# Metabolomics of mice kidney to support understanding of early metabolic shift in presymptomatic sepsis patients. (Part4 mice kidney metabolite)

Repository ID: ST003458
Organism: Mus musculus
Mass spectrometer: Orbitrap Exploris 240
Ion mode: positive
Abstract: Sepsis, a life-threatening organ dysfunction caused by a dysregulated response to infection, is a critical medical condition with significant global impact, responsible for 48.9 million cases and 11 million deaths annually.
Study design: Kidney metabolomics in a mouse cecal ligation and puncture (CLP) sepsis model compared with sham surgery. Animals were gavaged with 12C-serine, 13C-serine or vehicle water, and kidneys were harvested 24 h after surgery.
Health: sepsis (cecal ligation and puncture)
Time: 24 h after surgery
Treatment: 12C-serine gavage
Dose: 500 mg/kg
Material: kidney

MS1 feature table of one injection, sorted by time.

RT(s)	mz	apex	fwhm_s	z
551	416.268	8.9e5	3	-
551	247.227	8.0e5	7	-
551	319.284	7.2e5	4	-
551	459.179	7.1e5	4	-
551	745.511	4.7e5	6	-
552	834.157	1.5e6	12	-
552	887.602	4.9e5	14	-
552	946.577	3.0e5	5	-
552	748.928	2.5e5	6	-
552	291.253	1.3e6	5	1
552	709.436	1.2e6	14	-
552	749.507	7.3e5	4	-
552	308.280	5.7e5	8	-
552	335.279	5.3e5	9	-
552	835.451	5.1e5	7	-
552	326.378	3.8e5	3	-
552	837.390	3.1e5	6	-
552	790.480	2.9e5	3	-
552	620.531	2.9e5	24	-
552	264.873	2.5e5	87	-
552	528.411	2.5e5	6	-
552	484.385	2.4e5	7	-
552	387.274	2.4e5	5	-
553	709.486	1.2e6	9	-
553	352.306	5.7e5	7	-
553	748.981	4.1e5	6	-
553	786.926	4.0e5	5	-
553	255.232	3.9e5	13	-
553	396.332	3.8e5	7	-
553	675.796	3.7e5	4	-
553	440.358	3.0e5	6	-
554	273.185	1.4e6	5	1
554	675.509	5.9e5	9	-
554	710.536	4.8e5	10	-
554	747.930	4.1e5	12	-
554	787.760	1.4e6	6	-
554	886.354	1.0e6	10	1
554	835.569	9.7e5	8	-
554	709.084	8.7e5	5	2
554	789.315	7.3e5	10	-
